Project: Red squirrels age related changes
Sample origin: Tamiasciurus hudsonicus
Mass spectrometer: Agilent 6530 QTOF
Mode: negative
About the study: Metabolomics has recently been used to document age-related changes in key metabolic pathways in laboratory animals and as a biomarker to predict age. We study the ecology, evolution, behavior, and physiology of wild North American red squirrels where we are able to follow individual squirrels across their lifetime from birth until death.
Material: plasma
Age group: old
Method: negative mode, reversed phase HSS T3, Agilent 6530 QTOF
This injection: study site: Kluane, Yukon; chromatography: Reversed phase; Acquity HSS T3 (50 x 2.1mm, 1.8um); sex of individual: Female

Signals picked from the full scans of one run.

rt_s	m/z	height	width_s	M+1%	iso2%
1429	833.554	2.8e3	2	50	25
1429	755.545	2.2e3	4	-	-
1429	215.958	1.4e3	15	-	-
1429	901.548	1.3e3	4	-	-
1429	750.527	5.3e3	4	46	40
1429	760.558	4.6e3	4	37	25
1429	611.407	2.7e3	3	43	35
1429	348.946	1.6e3	6	-	-
1429	775.558	1.3e3	4	48	-
1431	134.892	5.4e3	12	-	-
1431	477.305	3.1e3	5	35	-
1431	509.327	2.6e3	4	-	-
1431	695.511	1.3e3	3	-	-
1432	822.532	2.3e3	4	-	-
1432	179.056	1.8e3	8	-	-
1432	579.441	1.3e3	3	-	-
1432	197.022	1.3e3	10	-	-
1432	723.522	7.5e3	4	43	43
1432	869.524	3.6e3	4	55	-
1432	763.560	3.5e3	4	48	-
1432	132.869	3.0e3	50	-	-
1432	791.510	2.4e3	4	69	-
1432	937.514	1.7e3	4	45	-
1432	931.503	1.5e3	3	-	-
1432	155.865	1.4e3	23	-	-
1432	793.519	1.4e3	4	-	-
1432	927.491	1.3e3	4	45	-
1432	99.926	1.3e3	10	-	-
1433	859.510	2.1e3	4	53	-
1433	153.869	2.1e3	22	-	-
1434	165.895	2.6e3	16	-	-
1434	606.486	5.1e3	3	39	42
1434	159.947	1.8e3	45	-	-
1434	131.047	1.6e3	11	-	-
1434	115.956	1.5e3	14	-	-
1434	579.450	1.3e3	2	-	-
1435	173.926	6.7e3	20	-	-
1435	616.516	3.1e3	3	47	-
1435	576.474	3.0e3	4	38	44
1435	325.308	2.6e3	3	-	-
1435	352.918	1.9e3	24	-	-
1435	863.550	1.8e3	9	-	-
1435	118.925	1.7e3	18	-	-
1435	129.936	6.2e3	19	-	-
1435	162.839	3.8e3	6	-	-
1435	316.939	2.0e3	4	-	-
1435	180.972	2.0e3	37	-	-
1435	669.487	1.8e3	4	42	52
1435	238.931	1.3e3	18	-	-
1436	857.519	5.4e3	32	-	-
1436	248.961	4.4e3	49	-	-
1436	798.529	4.3e3	4	55	24
1436	170.870	2.4e3	6	-	-
1436	351.186	1.9e3	3	-	-
1436	947.698	1.7e3	9	-	-
1436	177.844	1.4e3	7	-	-
1436	179.842	1.3e3	8	-	-
1436	662.442	1.3e3	33	-	-
1436	163.898	7.3e3	20	-	-
1436	848.542	2.6e3	5	-	-
1436	110.976	2.1e3	7	-	-
1436	955.722	2.0e3	43	71	-
1436	242.943	1.9e3	50	-	-
1436	164.836	1.5e3	6	-	-
1436	487.306	1.5e3	42	-	-
1436	384.933	1.4e3	10	-	-
1437	119.908	5.7e3	20	-	-
1437	160.842	4.2e3	6	-	-
1437	205.840	2.9e3	11	-	-
1437	121.904	2.2e3	16	-	-
1437	668.582	2.1e3	4	-	-
1437	574.460	1.8e3	3	35	-
1437	832.497	1.5e3	4	-	-
1437	842.517	4.6e3	4	53	-
1437	764.505	4.2e3	3	54	-
1437	565.369	3.1e3	4	34	48
1437	207.836	2.8e3	10	-	-
1437	201.889	2.4e3	7	-	-
1437	348.947	2.4e3	8	-	-
1437	910.503	2.2e3	5	52	-
1437	544.450	1.8e3	3	-	-
1437	172.868	1.8e3	6	-	-
1438	362.946	4.2e3	13	36	-
1438	812.548	1.9e3	4	51	-
1438	786.553	1.6e3	4	55	-
1439	376.926	1.4e3	12	-	-
1439	916.531	1.3e3	10	73	-
1440	892.532	5.2e3	7	52	21
1440	848.547	4.2e3	7	66	25
1440	814.519	3.6e3	7	57	47
1440	882.507	1.6e3	7	63	-
1440	759.566	1.5e3	5	-	-
1440	960.521	2.0e3	7	66	-
1441	433.230	1.5e3	9	-	-
1442	207.923	3.3e3	8	-	-
1442	796.567	1.3e3	3	69	52
1442	174.956	4.6e3	70	12	-
1442	383.353	1.9e3	3	-	-
1442	481.334	1.6e3	8	-	-
1442	164.922	1.6e3	7	-	-
1442	171.947	1.5e3	10	-	-
1443	348.953	2.6e3	2	-	-
1443	203.972	2.3e3	12	-	-
1443	966.544	1.3e3	3	-	-
1443	898.560	3.4e3	4	60	26
1443	456.218	1.3e3	7	-	-
1444	868.532	5.3e3	4	49	-
1444	790.519	3.8e3	7	54	44
1444	858.521	3.0e3	30	47	26
1444	936.518	2.0e3	4	50	20
1444	951.528	1.7e3	6	-	-
1444	807.528	1.9e3	7	-	-
1444	888.542	1.3e3	7	46	-
1444	945.511	1.3e3	7	59	-
1445	883.541	5.4e3	6	55	-
1445	836.543	2.5e3	5	48	21
1445	806.539	2.3e3	6	-	-
1445	820.568	2.2e3	5	60	-
1445	580.493	2.4e3	3	45	-
1445	507.274	2.2e3	15	44	-
1445	681.531	1.8e3	5	46	-
1445	661.500	1.8e3	2	-	-
1446	835.529	1.5e3	33	-	-
1446	610.506	3.4e3	4	49	10
1446	687.545	2.2e3	4	53	-
1446	226.978	1.3e3	26	-	-
1447	877.528	2.8e3	6	56	17
1447	805.527	4.2e3	7	-	-
1447	786.510	3.2e3	4	60	28
1447	741.540	1.7e3	5	-	-
1448	864.540	1.8e3	5	42	-
1448	873.514	1.8e3	7	-	-
1448	942.542	1.7e3	7	69	-
1449	163.898	3.7e3	4	-	-
1449	119.907	2.5e3	4	-	-
1449	661.438	1.5e3	13	-	-
1449	812.543	7.2e3	3	48	-
1449	173.956	5.1e3	8	-	-
1449	362.945	3.7e3	5	33	-
1449	218.953	2.8e3	17	-	-
1449	710.593	2.3e3	5	62	-
1449	880.528	1.5e3	4	71	-
1449	134.890	1.5e3	2	-	-
1449	165.894	1.4e3	4	-	-
1450	840.532	8.0e3	4	55	50
1450	750.532	5.6e3	3	43	-
1450	986.532	3.4e3	3	58	-
1450	231.931	3.2e3	6	-	-
1450	908.519	2.6e3	3	55	51
1450	203.972	2.4e3	6	21	-
1450	348.947	2.0e3	5	-	-
1450	980.515	1.4e3	3	61	-
1451	778.515	2.9e3	2	41	45
1451	856.531	2.7e3	3	-	-
1451	512.281	4.5e3	4	38	13
1451	598.505	3.9e3	3	41	-
1452	676.589	1.5e3	4	-	-
1452	468.255	7.6e3	4	39	11
1452	568.495	5.9e3	4	39	-
1452	982.748	2.7e3	5	77	30
1452	489.257	1.7e3	4	30	-
1453	487.263	3.7e3	3	-	-
1453	580.494	1.3e3	4	45	-
1453	712.492	3.6e3	3	54	21
1454	806.501	2.0e3	5	52	-
1454	722.666	1.9e3	18	63	-
1455	956.516	1.7e3	9	54	23
1455	841.562	2.2e3	4	50	29
1456	962.533	4.4e3	5	53	21
1456	884.520	3.3e3	6	-	-
1456	326.188	1.6e3	16	-	-
1456	102.951	1.5e3	12	-	-
1456	738.618	3.6e3	3	-	-
1456	952.503	1.3e3	3	-	-
1457	144.923	7.3e3	17	17	-
1457	173.957	5.1e3	11	-	-
1457	163.898	3.8e3	5	-	-
1457	538.298	2.1e3	4	53	-
1457	136.895	1.6e3	6	-	-
1457	121.904	1.6e3	5	-	-
1457	165.895	1.5e3	5	-	-
1457	376.925	1.3e3	6	-	-
1457	953.519	1.3e3	3	62	-
1457	207.924	1.3e3	4	-	-
1457	365.342	5.5e3	3	24	-
1457	362.946	4.2e3	6	29	13
1457	119.908	3.6e3	4	-	-
1457	838.559	2.4e3	4	43	-
1457	538.295	2.2e3	4	52	-
1458	844.533	5.6e3	4	50	23
1458	766.522	4.8e3	4	46	42
1458	912.515	2.5e3	4	46	25
1458	171.946	1.5e3	10	-	-
1458	136.891	1.4e3	6	-	-
1458	818.550	3.2e3	3	34	-
1459	814.560	8.5e3	4	52	-
1459	980.514	1.6e3	7	65	29
1459	173.926	7.2e3	19	-	-
1459	739.545	3.7e3	2	48	43
1460	986.534	2.7e3	5	65	24
